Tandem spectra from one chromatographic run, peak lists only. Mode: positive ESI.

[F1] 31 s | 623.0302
strong (>30%): 269.9357 289.9439 393.9692 413.9749 415.9725 475.9963 540.0055 623.0367
medium (5-30%): 287.9489 331.9483

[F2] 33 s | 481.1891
strong (>30%): 481.1902
medium (5-30%): 120.0808 166.0889 361.1452 421.1658 463.1769
weak (<5%): 113.0587 143.0741 143.1237 479.1986

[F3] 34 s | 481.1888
strong (>30%): 481.1880
medium (5-30%): 120.0805 166.0867 319.1386 361.1455 421.1632 463.1726
weak (<5%): 199.0849 301.1282 479.2410

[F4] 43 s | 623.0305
strong (>30%): 143.0700 161.0802 185.0801 279.1441 331.9552 393.9691 475.9947 540.0040 623.0322
medium (5-30%): 183.0852

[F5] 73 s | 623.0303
strong (>30%): 221.1024 415.9684 455.9893 477.9897 540.0048 558.0151 623.0303
medium (5-30%): 203.0905 413.9754 475.9957

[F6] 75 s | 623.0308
strong (>30%): 143.0689 393.9685 455.9905 475.9946 477.9916 540.0048 558.0166 623.0300
medium (5-30%): 331.9518 413.9765

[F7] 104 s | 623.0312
strong (>30%): 221.1002 351.9584 393.9730 413.9759 415.9713 475.9926 477.9885 540.0061 558.0178 623.0316

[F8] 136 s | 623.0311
strong (>30%): 331.9540 393.9747 457.9779 475.9966 477.9879 494.0025 540.0045 558.0146 623.0315
medium (5-30%): 415.9758

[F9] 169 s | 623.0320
strong (>30%): 331.9543 351.9582 393.9716 455.9877 475.9926 477.9884 540.0037 558.0128 623.0325
medium (5-30%): 333.9497

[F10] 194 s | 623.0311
strong (>30%): 393.9721 475.9940 477.9901 540.0046 623.0310
medium (5-30%): 289.9386 416.9706 455.9884 457.9805 558.0189

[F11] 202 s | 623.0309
strong (>30%): 311.9501 351.9599 393.9667 413.9766 415.9725 455.9855 477.9882 540.0021 558.0112 623.0291

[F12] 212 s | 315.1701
strong (>30%): 157.1331 185.1276 245.1837
medium (5-30%): 132.1006 146.0580 158.1368 180.0958 186.1301 268.1141 315.1676

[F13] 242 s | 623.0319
strong (>30%): 413.9719 477.9815 540.0057 623.0315
medium (5-30%): 159.0900 227.9230 263.1415 393.9745 415.9716 475.9962

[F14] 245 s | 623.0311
strong (>30%): 477.9875 540.0107 558.0162 623.0335
medium (5-30%): 351.9558 354.9409 393.9695 413.9735 455.9886 475.9963

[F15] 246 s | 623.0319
strong (>30%): 413.9762 540.0069 558.0142 623.0337
medium (5-30%): 287.9471 331.9563 345.1562 393.9669 475.9908 477.9922

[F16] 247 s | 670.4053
strong (>30%): 147.0435 205.0857 670.4044
medium (5-30%): 187.0768 188.1653 206.0873 262.1447 263.1450 276.1564 333.2161

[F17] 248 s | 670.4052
strong (>30%): 205.0867 262.1452 333.2170 670.4064
medium (5-30%): 147.0448 187.0752 188.1661 206.0923 263.1443 537.2913

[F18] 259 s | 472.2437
strong (>30%): 180.1018 347.1591 472.2439
medium (5-30%): 124.0743 168.0648 181.1036 303.1702 345.1432 346.1498 348.1626

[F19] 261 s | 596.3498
strong (>30%): 343.1662 344.1725 345.1770 593.3301 594.3347
medium (5-30%): 285.1596 346.1790 468.2481 470.2649 596.3499

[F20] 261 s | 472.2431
strong (>30%): 180.1021 347.1587 472.2390
medium (5-30%): 168.0642 216.1189 303.1706 345.1400 348.1614 419.3168 469.3094

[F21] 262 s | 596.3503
strong (>30%): 343.1655 344.1713 345.1784 593.3279 594.3342
medium (5-30%): 180.1017 346.1821 468.2445 470.2635 596.3486

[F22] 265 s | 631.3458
strong (>30%): 327.1691
medium (5-30%): 202.0841 328.1718
weak (<5%): 203.0868 329.1738

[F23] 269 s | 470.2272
strong (>30%): 345.1429 470.2268
medium (5-30%): 133.0621 164.0699 166.0861 180.1018 343.1632 346.1468 347.1080 355.1609

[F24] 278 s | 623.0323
strong (>30%): 393.9657 413.9746 415.9758 477.9923 540.0030 623.0302
medium (5-30%): 210.1259 289.9416 455.9853 475.9890

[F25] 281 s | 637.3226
strong (>30%): 180.1023 303.1704 347.1595
medium (5-30%): 181.1051 304.1699 343.1672 344.1712 348.1638 468.2462 637.3199

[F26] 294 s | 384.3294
strong (>30%): 365.3167
medium (5-30%): 348.2891 366.3196
weak (<5%): 132.0911 133.0998 147.1126 149.1312 349.2922 367.3213 384.3284

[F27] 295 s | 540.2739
strong (>30%): 162.1125
medium (5-30%): 102.0937 131.0832 136.0739 163.1151 166.0916 337.1543 405.0584 481.1977 540.2703

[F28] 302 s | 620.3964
strong (>30%): 269.9367 393.9686 413.9750 455.9863 477.9873 540.0041 558.0128 620.3992
medium (5-30%): 331.9528 351.9597

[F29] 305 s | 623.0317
strong (>30%): 393.9696 455.9873 475.9883 540.0063 558.0110 623.0328
medium (5-30%): 269.9398 331.9551 353.9526 413.9803

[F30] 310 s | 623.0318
strong (>30%): 311.9490 393.9707 413.9834 415.9687 455.9889 475.9954 477.9884 540.0051 558.0167 623.0358

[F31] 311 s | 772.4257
strong (>30%): 180.1018 303.1696 357.1805 358.1858 482.2632 483.2664
medium (5-30%): 181.1035 304.1730 647.3417 772.4274

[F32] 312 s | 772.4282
strong (>30%): 180.1024 303.1705 357.1816 358.1865 482.2655
medium (5-30%): 181.1053 304.1743 483.2686 647.3417 772.4270

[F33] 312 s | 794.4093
strong (>30%): 313.1530 325.1523 492.2460 794.4089
medium (5-30%): 202.0826 279.1468 380.1712 381.1769 493.2503 504.2451

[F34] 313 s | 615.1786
strong (>30%): 615.1779
medium (5-30%): 556.1648 557.1655
weak (<5%): 313.1485 353.2184 479.3516

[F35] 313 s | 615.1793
strong (>30%): 556.1623 615.1773
medium (5-30%): 180.1009 313.1502 357.1498 557.1588 558.1649 613.3949
weak (<5%): 225.1632 323.1735

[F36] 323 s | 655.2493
strong (>30%): 353.0884 530.1635 655.2477
medium (5-30%): 180.1002 242.0239 371.0948 373.0923 383.0952 407.1040 532.1639

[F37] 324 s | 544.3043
strong (>30%): 162.1120
medium (5-30%): 163.1145 485.2269 544.3052
weak (<5%): 103.0401 180.1045 280.1654 303.1718 341.1899 383.2006

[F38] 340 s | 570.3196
strong (>30%): 162.1123
medium (5-30%): 163.1163 368.2066 570.3193
weak (<5%): 158.0843 325.1624

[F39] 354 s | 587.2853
strong (>30%): 255.1486 587.2820
medium (5-30%): 240.1223 256.1537 257.1588 345.1432 585.2578
weak (<5%): 226.1078 309.1235 346.1475

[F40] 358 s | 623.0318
strong (>30%): 393.9717 415.9741 455.9917 457.9828 475.9994 477.9867 540.0086 558.0157 583.2985 623.0309

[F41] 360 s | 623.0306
strong (>30%): 351.9609 357.2810 393.9727 413.9719 540.0068 558.0148 623.0313
medium (5-30%): 289.9425 415.9736 520.0107

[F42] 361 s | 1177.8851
strong (>30%): 357.2806 785.5934
medium (5-30%): 339.2679 358.2827 375.2899 786.5960
weak (<5%): 340.2714 359.2852 376.2927 787.5989

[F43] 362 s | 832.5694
strong (>30%): 299.2583 440.2781
medium (5-30%): 300.2616 422.2647 441.2802
weak (<5%): 216.0636 268.2637 301.2651 379.2235 442.2825

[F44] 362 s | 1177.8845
strong (>30%): 357.2788 358.2823 785.5912
medium (5-30%): 339.2651 375.2861 786.5947 787.5975
weak (<5%): 195.1362 215.1778 376.2898

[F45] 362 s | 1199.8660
strong (>30%): 415.2819 807.5717
medium (5-30%): 416.2851 433.2917 434.2937 808.5773 809.5747
weak (<5%): 417.2861 440.2849 810.5706

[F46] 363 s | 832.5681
strong (>30%): 299.2579 440.2777
medium (5-30%): 300.2624 441.2814 442.2799
weak (<5%): 155.0117 379.2249 422.2640 423.2766 437.1984

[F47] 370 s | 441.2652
strong (>30%): 155.0100 299.2582
medium (5-30%): 98.9847 173.0198 229.0471 268.2634 269.2462 300.2624 379.2260 422.2623

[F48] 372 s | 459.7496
strong (>30%): 195.0047 299.2570 401.1990 419.2154 435.1799
medium (5-30%): 120.9672 136.9384 176.9902 225.2261 339.2445

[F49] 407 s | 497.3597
strong (>30%): 497.3602
medium (5-30%): 95.0860 184.0749 219.1728 313.2706 455.2141 457.3690

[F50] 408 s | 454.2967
strong (>30%): 313.2755 454.2933
medium (5-30%): 282.2792 314.2774 393.2404 436.2830
weak (<5%): 216.0630 283.2823 315.2787 437.2853

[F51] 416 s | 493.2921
strong (>30%): 184.0731
medium (5-30%): 104.1066 124.9986 155.0103 478.3257
weak (<5%): 98.9828 149.1327 166.0625 173.0204 247.0577

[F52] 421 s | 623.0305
strong (>30%): 393.9691 413.9769 475.9878 477.9976 540.0056 558.0196 623.0336
medium (5-30%): 329.9550 395.9641 416.9700

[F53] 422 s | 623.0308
strong (>30%): 393.9715 413.9750 475.9960 540.0051 558.0182 623.0301
medium (5-30%): 274.9297 415.9729 455.9854 477.9897

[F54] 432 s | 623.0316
strong (>30%): 289.9401 331.9586 393.9714 413.9787 455.9869 475.9875 477.9901 540.0073 558.0145 623.0292

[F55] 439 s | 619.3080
strong (>30%): 393.9688 477.9883 540.0048 558.0187 619.3084
medium (5-30%): 191.9590 212.9168 269.9396 289.9467 413.9764

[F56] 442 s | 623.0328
strong (>30%): 290.9244 333.9505 351.9626 393.9697 455.9897 477.9893 540.0042 623.0337
medium (5-30%): 321.2311 475.9879

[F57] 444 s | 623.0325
strong (>30%): 329.9619 351.9638 393.9681 475.9874 477.9849 540.0004 558.0212 623.0288
medium (5-30%): 188.9650 391.9775

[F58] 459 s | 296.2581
strong (>30%): 278.2483 279.2518
medium (5-30%): 110.0595 126.0901 166.0850 204.1101 234.1220 256.1554 277.2203 296.2587

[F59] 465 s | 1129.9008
strong (>30%): 359.2955 753.6025
medium (5-30%): 149.1319 177.1642 323.2731 341.2838 360.2975 735.5900 736.5941 754.6053

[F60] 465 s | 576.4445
strong (>30%): 359.2947 360.2977
medium (5-30%): 135.1178 149.1363 202.0351 245.2307 323.2707 341.2803 381.2743 399.2851

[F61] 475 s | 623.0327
strong (>30%): 168.0388 289.9492 291.9453 331.9521 393.9656 413.9750 540.0049 558.0183 623.0277
medium (5-30%): 287.9530

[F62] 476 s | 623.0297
strong (>30%): 151.0095 168.0379 352.9442 393.9665 413.9750 475.9958 477.9899 540.0092 558.0157 623.0295

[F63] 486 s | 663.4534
strong (>30%): 343.1610 345.1765 346.1788 347.1730 363.1885 663.4507
medium (5-30%): 279.2309 348.1783 349.1765 365.1828

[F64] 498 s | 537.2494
strong (>30%): 537.2488
medium (5-30%): 117.0553 155.0103 253.0478 463.2158 464.2296 478.2363 479.2436 481.3747
weak (<5%): 137.0048

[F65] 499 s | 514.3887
strong (>30%): 514.3883
medium (5-30%): 166.0859 180.1023 220.1023 226.1071 227.1076 238.1068 252.1219 422.3762 468.3859

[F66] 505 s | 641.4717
strong (>30%): 343.2220 344.2261
medium (5-30%): 220.0417 274.0698 321.2385 343.1643 345.2301

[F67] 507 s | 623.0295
strong (>30%): 168.0375 321.2397 322.2428 540.0081 623.0324
medium (5-30%): 248.9831 393.9679 455.9861 475.9958 477.9845

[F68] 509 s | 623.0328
strong (>30%): 321.2401 322.2727 415.9718 457.9941 475.9915 476.9991 477.9917 540.0074 558.0234 623.0342

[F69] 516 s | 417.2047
strong (>30%): 297.1634 299.1609 343.1678 417.2057
medium (5-30%): 241.1014 298.1689 325.1588 345.1678 399.1947 401.1917

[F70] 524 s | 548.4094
strong (>30%): 548.4090
medium (5-30%): 131.0703 155.0082 214.1235 226.1204 228.2399 260.1271 267.0656 272.1261 502.4014

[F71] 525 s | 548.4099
strong (>30%): 548.4105
medium (5-30%): 260.1254 272.1288
weak (<5%): 200.1076 214.1247 227.2387 261.1296 273.1357 286.1412 502.4031

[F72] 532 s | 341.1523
strong (>30%): 341.1537
medium (5-30%): 145.0073 159.0207 199.0518 202.0446 282.2797 295.1499 297.1491 323.1410
weak (<5%): 243.1026

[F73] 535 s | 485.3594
strong (>30%): 482.3988 485.3586
medium (5-30%): 191.1768 206.1189 483.4004
weak (<5%): 423.3716 482.3212

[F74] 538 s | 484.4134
strong (>30%): 482.3942 484.4123
medium (5-30%): 208.1311 225.0404 358.2803
weak (<5%): 357.0775

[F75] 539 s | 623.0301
strong (>30%): 289.9458 331.9559 455.9858 475.9909 477.9994 540.0106 558.0178 623.0328
medium (5-30%): 393.9662 415.9599

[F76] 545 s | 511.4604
strong (>30%): 142.0264 511.4606
medium (5-30%): 109.1035 147.1166 161.1343 189.1624 201.1655 369.3510 370.3568
weak (<5%): 197.0823

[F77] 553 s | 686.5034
strong (>30%): 353.2670 354.2707
medium (5-30%): 355.2696 686.5018
weak (<5%): 147.0715 285.2807 603.4291 669.4816 683.5253

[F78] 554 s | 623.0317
strong (>30%): 329.9595 331.9457 333.9576 373.9616 415.9734 455.9844 477.9935 478.9757 540.0026 623.0336

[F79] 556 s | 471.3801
strong (>30%): 471.3812
medium (5-30%): 148.1125 194.1133
weak (<5%): 341.3102

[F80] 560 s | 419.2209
strong (>30%): 299.1801 301.1785 309.0768 345.1852 419.2210
medium (5-30%): 300.1844 327.1730 347.1820 365.1400 401.2098

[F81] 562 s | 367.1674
strong (>30%): 367.1688
medium (5-30%): 119.0836 149.0020 158.9867 171.0244 187.1506 213.0674 241.0956 321.1629 349.1562

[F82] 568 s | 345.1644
strong (>30%): 297.1647 343.1681 345.1676
medium (5-30%): 145.0065 163.0181 199.0538 217.0824 298.1653 299.1625 325.1582

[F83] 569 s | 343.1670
strong (>30%): 343.1690
medium (5-30%): 186.0458 213.0717 255.1128 279.2347 297.1635 298.1676 299.1652 325.1558 327.1580

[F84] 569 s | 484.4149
strong (>30%): 484.4144
medium (5-30%): 150.1299 162.1273 196.1332 208.1328 482.3954
weak (<5%): 176.1420 182.1160 439.4061 443.0628

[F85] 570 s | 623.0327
strong (>30%): 343.1617 352.9567 540.0095 623.0311
medium (5-30%): 291.9384 351.9704 373.9571 413.9722 415.9715 475.9893

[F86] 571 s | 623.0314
strong (>30%): 287.9553 333.9531 393.9747 413.9746 415.9715 475.9912 477.9835 540.0039 541.0065 623.0309

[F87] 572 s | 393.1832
strong (>30%): 393.1838
medium (5-30%): 133.1007 147.1030 158.9879 173.0172 189.0350 198.0432 211.0526 227.0626 347.1769

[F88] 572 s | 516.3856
strong (>30%): 516.3857
medium (5-30%): 194.0961 228.1023 240.1028 384.3636 514.4371
weak (<5%): 182.0937

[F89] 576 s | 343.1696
strong (>30%): 297.1646 343.1695
medium (5-30%): 163.0176 173.0382 187.0534 227.0849 298.1667 299.1613 325.1566 327.1578

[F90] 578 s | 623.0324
strong (>30%): 540.0015 623.0338
medium (5-30%): 290.0068 331.9597 393.9673 395.9697 455.9820 475.9905 477.9898 558.0149

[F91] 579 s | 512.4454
strong (>30%): 512.4457
medium (5-30%): 142.0252 196.1359 197.0795 311.1666 369.3508 510.4271 510.5544

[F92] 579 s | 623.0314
strong (>30%): 168.0029 329.9568 353.9642 413.9663 455.9886 475.9896 540.0024 558.0192 623.0258
medium (5-30%): 393.9625

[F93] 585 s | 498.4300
strong (>30%): 498.4303
medium (5-30%): 164.1423 210.1500 222.1488
weak (<5%): 176.1448 190.1597 196.1366 211.1551 236.1653 452.4211

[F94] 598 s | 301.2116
strong (>30%): 258.2507 301.2133
medium (5-30%): 240.2412 257.2455 259.2533 275.2583 276.2614
weak (<5%): 104.0773 173.1580 277.2658

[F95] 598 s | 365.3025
strong (>30%): 365.3019
medium (5-30%): 363.2866

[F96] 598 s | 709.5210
strong (>30%): 184.0714 566.5516 709.5195
medium (5-30%): 186.0807 285.2357 314.2764 340.3181 365.3042 567.5555 707.5686

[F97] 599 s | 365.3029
strong (>30%): 363.2865 365.3023

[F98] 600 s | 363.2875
strong (>30%): 363.2877
weak (<5%): 362.3104

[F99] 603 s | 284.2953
strong (>30%): 284.2951
weak (<5%): 283.2912

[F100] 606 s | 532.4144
strong (>30%): 532.4138
medium (5-30%): 198.1288 244.1345 256.1333 517.3942
weak (<5%): 210.1246 257.1331 270.1466 486.4096 529.3849

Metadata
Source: Homo sapiens
Mass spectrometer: maXis
Study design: Fecal samples from people with cystic fibrosis were profiled by LC-MS for GNPS analysis.
Clinical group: cystic fibrosis
Material: feces
Project: CF Fecal study
